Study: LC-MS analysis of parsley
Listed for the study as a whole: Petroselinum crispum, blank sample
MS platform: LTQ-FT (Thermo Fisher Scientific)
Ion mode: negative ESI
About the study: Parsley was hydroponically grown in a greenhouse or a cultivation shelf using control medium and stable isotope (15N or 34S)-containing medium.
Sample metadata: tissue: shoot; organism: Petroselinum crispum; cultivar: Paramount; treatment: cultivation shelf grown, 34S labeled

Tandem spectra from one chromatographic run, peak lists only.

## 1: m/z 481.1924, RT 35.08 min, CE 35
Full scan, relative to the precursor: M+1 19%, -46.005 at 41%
	435.161 (9999)
	349.253 (585)
	463.364 (522)

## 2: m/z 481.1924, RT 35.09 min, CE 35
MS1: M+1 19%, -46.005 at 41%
	423.325 (9999)
	351.269 (9608)
	307.268 (8398)
	465.226 (8193)
	437.288 (7675)
	436.285 (5478)
	161.018 (2702)
	174.998 (2539)
	157.054 (2413)
	365.451 (1833)
	447.264 (1258)
	403.406 (948)
	435.043 (944)
	337.242 (589)
	339.381 (511)
	466.336 (416)
	350.235 (407)
	439.267 (407)
	321.079 (394)
	385.393 (390)
	473.819 (387)
	303.086 (380)
	377.318 (378)
	375.271 (353)
	159.048 (342)
	283.189 (334)
	464.176 (323)

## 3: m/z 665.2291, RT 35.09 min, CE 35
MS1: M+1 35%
	503.367 (9999)
	505.324 (1937)
	621.406 (1760)
	521.402 (1295)
	485.245 (1266)
	459.325 (1110)
	341.133 (712)
	477.393 (698)
	575.246 (584)
	647.343 (404)
	417.284 (322)

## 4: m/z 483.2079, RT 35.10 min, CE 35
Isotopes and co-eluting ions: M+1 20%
	351.199 (9999)
	307.240 (9833)
	437.336 (9530)
	465.281 (7436)
	423.366 (5991)
	436.316 (3818)
	161.034 (2663)
	365.356 (2455)
	175.041 (2326)
	447.240 (1858)
	435.666 (1562)
	156.982 (1164)
	321.244 (967)
	464.311 (897)
	421.285 (552)
	403.355 (536)
	439.358 (514)
	293.153 (381)
	300.270 (370)
	241.268 (317)
	335.178 (308)

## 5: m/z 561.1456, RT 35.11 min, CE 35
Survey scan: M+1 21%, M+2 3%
	517.312 (9999)
	543.380 (626)
	475.209 (324)

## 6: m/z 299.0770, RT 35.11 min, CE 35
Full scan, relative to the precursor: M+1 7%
	137.037 (9999)
	284.241 (395)

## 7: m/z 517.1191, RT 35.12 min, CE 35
	499.192 (9999)
	413.258 (3586)
	481.209 (1383)
	355.150 (1181)
	473.361 (1031)
	486.858 (846)
	337.206 (825)
	281.220 (753)
	471.277 (729)
	431.241 (716)
	174.991 (557)
	479.080 (514)
	192.918 (511)
	487.458 (432)
	457.261 (427)
	173.042 (374)
	341.253 (358)

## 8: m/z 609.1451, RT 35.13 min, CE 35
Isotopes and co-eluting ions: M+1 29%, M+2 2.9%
	489.214 (9999)
	490.216 (3166)
	519.176 (2416)
	399.123 (1110)
	520.207 (982)
	369.170 (899)
	591.235 (814)
	471.230 (502)
	400.266 (406)
	429.215 (357)

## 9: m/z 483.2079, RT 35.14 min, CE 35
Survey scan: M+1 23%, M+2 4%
	437.350 (9999)
	351.234 (7343)
	307.157 (7187)
	423.311 (6557)
	465.273 (5229)
	436.157 (3396)
	174.916 (1632)
	160.984 (1623)
	365.163 (1424)
	156.969 (1417)
	447.393 (1304)
	403.222 (1282)
	321.217 (1035)
	464.394 (951)
	359.072 (640)
	347.237 (501)
	363.340 (454)
	421.355 (430)
	439.117 (365)
	158.925 (364)

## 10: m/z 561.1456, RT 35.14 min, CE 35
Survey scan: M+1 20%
	517.282 (9999)

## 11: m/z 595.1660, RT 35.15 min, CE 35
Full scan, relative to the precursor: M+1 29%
	355.167 (9999)
	385.192 (8915)
	475.178 (7714)
	415.254 (2749)
	505.322 (2588)
	457.254 (2317)
	487.270 (1981)
	577.192 (1710)
	367.168 (337)
	439.253 (316)

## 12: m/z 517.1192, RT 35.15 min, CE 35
	499.207 (9999)
	413.164 (3100)
	473.198 (2363)
	487.286 (1937)
	355.088 (1244)
	337.294 (945)
	481.178 (809)
	431.348 (724)
	193.060 (616)
	471.081 (596)
	281.091 (517)
	456.982 (516)
	450.960 (351)

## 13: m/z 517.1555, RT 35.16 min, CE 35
	499.197 (9999)
	473.292 (3025)
	413.252 (2934)
	355.103 (1411)
	487.301 (973)
	431.253 (925)
	337.227 (431)
	481.232 (338)
	193.088 (318)
	281.265 (317)

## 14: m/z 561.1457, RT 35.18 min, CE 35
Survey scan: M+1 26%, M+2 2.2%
	517.318 (9999)
	361.216 (315)

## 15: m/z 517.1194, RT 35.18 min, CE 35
	499.183 (9999)
	413.265 (2873)
	473.232 (2228)
	487.144 (1454)
	431.180 (1323)
	481.154 (774)
	457.243 (504)
	471.018 (501)
	337.048 (483)
	355.201 (367)

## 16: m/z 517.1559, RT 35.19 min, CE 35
	499.164 (9999)
	413.224 (3164)
	473.327 (1420)
	487.163 (1262)
	355.090 (787)
	481.203 (754)
	431.186 (726)
	337.103 (503)
	457.187 (362)
	193.118 (359)
	281.116 (351)

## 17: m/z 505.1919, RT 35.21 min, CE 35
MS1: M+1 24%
	487.297 (9999)
	445.243 (4729)
	399.211 (3293)
	174.948 (3130)
	469.328 (2885)
	429.219 (2413)
	387.276 (2257)
	486.265 (2118)
	459.359 (1963)
	473.230 (1254)
	385.293 (1100)
	173.027 (953)
	192.966 (884)
	161.080 (868)
	443.274 (750)
	417.117 (685)
	329.130 (660)
	157.024 (620)
	315.155 (604)
	215.142 (523)
	277.102 (504)
	233.218 (500)
	167.085 (460)
	467.015 (402)
	415.196 (397)
	243.241 (342)
	427.107 (336)
	225.110 (335)

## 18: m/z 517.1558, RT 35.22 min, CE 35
	499.260 (9999)
	413.188 (3352)
	473.263 (1278)
	487.232 (1088)
	481.296 (622)
	471.126 (545)
	457.306 (462)
	281.228 (413)
	337.187 (394)

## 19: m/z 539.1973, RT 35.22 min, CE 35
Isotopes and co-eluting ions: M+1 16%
	377.183 (9999)
	215.161 (2071)
	363.199 (1778)
	317.144 (1775)
	257.170 (620)
	287.195 (506)

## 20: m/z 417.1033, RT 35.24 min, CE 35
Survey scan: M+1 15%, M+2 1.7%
	241.067 (9999)
	151.964 (5004)
	285.081 (4179)
	163.027 (2217)
	151.076 (1501)
	179.065 (1401)
	399.199 (1095)
	267.106 (785)
	176.986 (774)
	207.095 (695)
	152.984 (580)
	373.174 (461)
	123.091 (402)
	225.116 (372)
	219.148 (350)
	223.057 (340)
	174.949 (318)
	134.915 (309)

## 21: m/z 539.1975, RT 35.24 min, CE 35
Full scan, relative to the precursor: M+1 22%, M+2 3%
	377.178 (9999)
	215.077 (2284)
	317.205 (1838)
	363.322 (1268)
	287.130 (603)
	257.147 (302)

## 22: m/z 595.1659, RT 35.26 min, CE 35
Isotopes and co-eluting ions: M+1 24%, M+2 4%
	355.191 (9999)
	385.175 (7992)
	475.183 (7768)
	356.265 (3105)
	386.269 (2971)
	505.209 (2900)
	476.310 (2881)
	415.228 (2783)
	457.219 (2070)
	577.233 (1835)
	487.256 (1522)
	506.271 (1246)
	416.289 (898)
	458.274 (802)
	578.301 (674)
	488.362 (577)

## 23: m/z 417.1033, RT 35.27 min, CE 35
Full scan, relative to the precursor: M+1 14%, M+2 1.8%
	241.037 (9999)
	151.905 (4748)
	285.172 (4336)
	151.003 (1627)
	163.050 (1627)
	179.058 (1330)
	399.193 (1195)
	267.159 (1114)
	153.009 (854)
	177.012 (775)
	218.983 (580)
	373.236 (506)
	223.137 (448)
	174.983 (399)
	206.939 (391)
	123.068 (363)
	225.122 (355)

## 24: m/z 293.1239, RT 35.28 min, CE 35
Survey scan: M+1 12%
	130.985 (9999)
	112.988 (784)
	173.106 (606)
	101.027 (403)
	118.903 (379)
	89.004 (335)
	125.081 (317)
	142.926 (311)

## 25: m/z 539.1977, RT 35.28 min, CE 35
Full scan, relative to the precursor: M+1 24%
	377.193 (9999)
	317.097 (1859)
	215.146 (1766)
	287.084 (558)
	363.316 (550)
	257.115 (340)
	341.216 (335)

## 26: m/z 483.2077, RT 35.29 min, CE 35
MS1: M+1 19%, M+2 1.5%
	307.211 (9999)
	423.341 (9438)
	465.257 (7060)
	174.982 (5351)
	351.321 (2922)
	466.302 (2805)
	160.888 (2423)
	156.937 (1892)
	403.431 (1655)
	365.312 (1625)
	438.246 (1621)
	308.361 (1229)
	437.296 (1227)
	421.366 (1089)
	404.364 (1080)
	447.460 (1058)
	352.394 (914)
	440.186 (848)
	337.242 (609)
	424.396 (569)
	401.105 (372)
	190.869 (330)
	397.221 (310)
	321.114 (309)

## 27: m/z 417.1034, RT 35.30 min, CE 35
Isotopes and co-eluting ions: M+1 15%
	241.055 (9999)
	152.060 (5126)
	285.175 (4502)
	163.048 (2055)
	150.955 (1786)
	179.059 (1763)
	267.079 (1052)
	153.004 (945)
	399.240 (922)
	177.038 (760)
	207.043 (748)
	174.983 (628)
	219.095 (606)
	223.042 (566)
	123.027 (423)
	193.112 (375)
	225.040 (351)
	237.092 (302)

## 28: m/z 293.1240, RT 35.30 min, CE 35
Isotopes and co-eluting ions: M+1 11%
	131.038 (9999)
	173.021 (828)
	101.052 (584)
	112.986 (416)
	118.877 (372)
	142.952 (362)
	88.945 (314)
	233.028 (302)

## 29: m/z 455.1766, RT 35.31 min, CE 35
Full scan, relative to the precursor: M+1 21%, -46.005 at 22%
	213.121 (9999)
	437.245 (4887)
	409.325 (3672)
	279.200 (3567)
	395.143 (3015)
	293.265 (1999)
	275.071 (1994)
	198.992 (1299)
	174.959 (1195)
	160.955 (1115)
	357.349 (1095)
	393.160 (932)
	337.068 (705)
	131.054 (677)
	221.103 (597)
	180.917 (517)
	241.192 (514)

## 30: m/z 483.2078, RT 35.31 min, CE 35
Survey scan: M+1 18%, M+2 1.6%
	307.235 (9999)
	423.191 (9843)
	465.293 (8241)
	175.010 (4228)
	161.011 (2717)
	351.227 (2221)
	308.182 (1865)
	437.339 (1854)
	365.206 (1808)
	424.275 (1766)
	466.335 (1706)
	156.998 (1653)
	447.185 (1181)
	404.227 (969)
	421.362 (862)
	403.267 (849)
	159.044 (763)
	289.209 (742)
	366.234 (577)
	352.213 (556)
	337.165 (552)
	438.218 (518)
	260.148 (384)
	448.159 (365)
	176.012 (359)
	201.181 (339)
	429.880 (337)
	378.176 (318)

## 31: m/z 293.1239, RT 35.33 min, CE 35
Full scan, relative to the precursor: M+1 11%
	130.983 (9999)
	172.960 (727)
	113.026 (618)
	100.995 (598)
	88.946 (414)
	119.015 (348)

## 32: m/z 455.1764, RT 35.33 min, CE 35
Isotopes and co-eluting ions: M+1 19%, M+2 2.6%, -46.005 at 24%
	212.945 (9999)
	437.280 (5312)
	409.280 (4289)
	395.267 (4262)
	279.217 (3657)
	293.114 (2866)
	174.973 (2414)
	161.105 (1787)
	156.999 (1710)
	357.379 (1498)
	419.247 (1438)
	275.170 (1385)
	241.064 (1044)
	337.181 (996)
	180.944 (871)
	198.971 (654)
	393.269 (651)
	173.165 (392)
	236.213 (315)

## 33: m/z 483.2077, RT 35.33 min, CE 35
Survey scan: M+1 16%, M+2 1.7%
	307.264 (9999)
	465.314 (8993)
	423.249 (7280)
	175.014 (3554)
	403.322 (2479)
	438.347 (2336)
	161.013 (2290)
	157.063 (1865)
	447.211 (1749)
	424.304 (1709)
	308.251 (1257)
	437.450 (1153)
	377.216 (1050)
	351.406 (1009)
	466.401 (823)
	352.305 (788)
	158.878 (694)
	142.952 (577)
	365.196 (514)
	347.102 (422)
	420.980 (391)
	439.424 (385)
	448.416 (367)
	404.497 (343)

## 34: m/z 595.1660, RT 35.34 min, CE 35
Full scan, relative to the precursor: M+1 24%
	355.154 (9999)
	385.204 (8598)
	475.221 (8476)
	356.128 (3501)
	386.265 (3357)
	505.222 (2951)
	476.197 (2885)
	415.190 (2568)
	457.213 (2287)
	577.222 (1772)
	487.183 (1722)
	416.244 (1038)
	506.224 (976)
	458.242 (859)
	578.264 (760)
	488.257 (684)

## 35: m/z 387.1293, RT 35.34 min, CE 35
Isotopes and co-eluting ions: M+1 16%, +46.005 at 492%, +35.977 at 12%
	293.053 (9999)
	183.001 (1384)
	233.050 (393)
	341.224 (313)

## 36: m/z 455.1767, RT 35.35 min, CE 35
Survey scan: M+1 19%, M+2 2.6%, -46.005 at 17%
	213.092 (9999)
	437.266 (7812)
	279.233 (5175)
	409.219 (4357)
	395.279 (2912)
	199.067 (2614)
	393.216 (2102)
	293.138 (1609)
	157.003 (1496)
	175.091 (1479)
	357.180 (1474)
	161.044 (1449)
	275.066 (1145)
	419.147 (722)
	181.023 (570)
	379.157 (445)
	319.145 (440)
	130.929 (387)
	142.957 (365)
	187.140 (335)
	349.345 (306)

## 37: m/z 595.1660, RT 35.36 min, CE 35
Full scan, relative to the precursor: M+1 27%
	355.184 (9999)
	385.205 (8363)
	475.197 (7748)
	356.193 (3484)
	476.180 (3315)
	505.229 (3149)
	386.229 (3144)
	415.231 (2859)
	457.260 (2355)
	577.232 (1792)
	487.224 (1658)
	416.306 (1260)
	506.295 (1152)
	458.294 (993)
	578.344 (825)
	488.259 (801)

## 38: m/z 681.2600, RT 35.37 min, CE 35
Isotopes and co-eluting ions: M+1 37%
	293.126 (9999)
	609.487 (2359)
	637.245 (1045)
	621.389 (994)
	447.214 (803)
	519.251 (753)
	663.391 (641)
	505.216 (612)
	475.438 (423)
	594.947 (330)

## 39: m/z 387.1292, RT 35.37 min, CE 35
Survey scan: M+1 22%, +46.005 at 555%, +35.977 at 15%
	293.169 (9999)
	183.080 (2185)
	341.125 (316)

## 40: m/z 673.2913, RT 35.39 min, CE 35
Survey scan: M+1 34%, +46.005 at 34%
	575.276 (9999)
	293.134 (2070)
	455.271 (1150)
	553.200 (906)
	629.269 (626)
	511.351 (587)
	637.216 (331)

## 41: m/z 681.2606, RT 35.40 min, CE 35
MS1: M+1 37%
	293.189 (9999)
	609.228 (8510)
	621.396 (3100)
	637.261 (1329)
	663.470 (1267)
	447.300 (1223)
	519.348 (806)
	594.517 (773)
	531.190 (770)
	387.020 (763)
	597.654 (695)
	595.343 (691)
	501.478 (623)
	505.339 (602)
	343.351 (558)
	475.478 (460)
	429.279 (353)
	514.154 (340)
	606.411 (338)
	199.140 (310)

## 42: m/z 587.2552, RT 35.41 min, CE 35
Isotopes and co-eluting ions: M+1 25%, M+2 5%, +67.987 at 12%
	569.505 (9999)
	525.362 (7963)
	293.252 (4936)
	416.998 (4848)
	541.238 (4755)
	465.406 (4067)
	551.494 (3747)
	543.612 (3264)
	413.301 (3081)
	557.219 (3049)
	464.335 (2922)
	503.374 (2871)
	463.217 (2440)
	539.319 (2141)
	537.653 (2095)
	457.062 (2052)
	483.337 (1889)
	411.164 (1554)
	449.298 (1402)
	458.230 (1388)
	453.423 (1266)
	527.290 (1266)
	313.924 (1200)
	437.205 (1058)
	471.381 (1053)
	425.282 (987)
	373.402 (963)
	294.146 (893)

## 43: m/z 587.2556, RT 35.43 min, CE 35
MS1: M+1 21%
	539.259 (9999)
	569.322 (8568)
	541.159 (8002)
	417.294 (4814)
	557.152 (4709)
	373.267 (4011)
	543.455 (3674)
	425.398 (3554)
	293.342 (2612)
	472.678 (2578)
	544.359 (2038)
	572.571 (1832)
	448.801 (1716)
	461.102 (1549)
	362.248 (1195)
	467.352 (1141)
	310.942 (851)
	501.233 (650)
	369.353 (500)
	397.278 (396)
	453.131 (390)
	489.205 (355)
	465.258 (322)

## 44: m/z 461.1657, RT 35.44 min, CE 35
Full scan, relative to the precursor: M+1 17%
	415.113 (9999)
	179.126 (5869)

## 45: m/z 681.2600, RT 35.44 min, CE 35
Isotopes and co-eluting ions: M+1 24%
	609.267 (9999)
	621.428 (9970)
	637.218 (4982)
	293.272 (4450)
	447.165 (2438)
	663.416 (2363)
	489.114 (1706)
	505.430 (1428)
	487.503 (1424)
	519.376 (1377)
	649.897 (1100)
	635.044 (740)
	650.519 (696)
	474.788 (655)
	500.655 (552)
	585.260 (530)
	251.200 (427)
	418.310 (398)
	305.108 (386)
	361.228 (352)
	220.971 (351)
	490.954 (343)
	453.193 (335)
	530.204 (325)
	241.046 (316)
	284.349 (312)
	325.139 (302)

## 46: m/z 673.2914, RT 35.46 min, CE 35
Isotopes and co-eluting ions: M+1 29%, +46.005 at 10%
	575.236 (9999)
	293.095 (2270)
	553.203 (770)
	455.236 (501)
	629.551 (441)
	583.089 (315)

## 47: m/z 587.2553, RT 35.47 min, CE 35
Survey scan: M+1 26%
	541.255 (9999)
	569.468 (7655)
	293.266 (7455)
	411.402 (5151)
	543.499 (5043)
	568.427 (4477)
	539.167 (3027)
	249.260 (2903)
	501.251 (2495)
	425.157 (2272)
	542.494 (2070)
	433.114 (2008)
	483.060 (2003)
	389.095 (1961)
	361.035 (1830)
	495.067 (1750)
	519.242 (1722)
	381.365 (1653)
	172.105 (1618)
	331.322 (1471)
	373.068 (1423)
	486.285 (1387)
	503.287 (1385)
	262.792 (1384)
	491.272 (1341)
	540.295 (1295)
	467.051 (1162)
	269.215 (1117)

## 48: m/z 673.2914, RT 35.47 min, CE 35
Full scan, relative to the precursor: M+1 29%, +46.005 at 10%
	576.290 (9999)
	554.289 (1837)
	630.234 (1154)
	553.274 (861)
	293.078 (620)
	656.262 (477)
	588.436 (343)

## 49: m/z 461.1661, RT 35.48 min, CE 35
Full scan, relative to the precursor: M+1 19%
	415.204 (9999)
	179.067 (5507)
	163.991 (335)
	417.323 (310)

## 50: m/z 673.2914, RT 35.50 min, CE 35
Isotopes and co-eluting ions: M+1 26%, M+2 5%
	576.318 (9999)
	656.605 (741)
	456.032 (735)
	630.361 (342)
	554.094 (326)

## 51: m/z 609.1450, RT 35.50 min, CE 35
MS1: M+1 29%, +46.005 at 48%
	447.154 (9999)
	489.278 (1766)
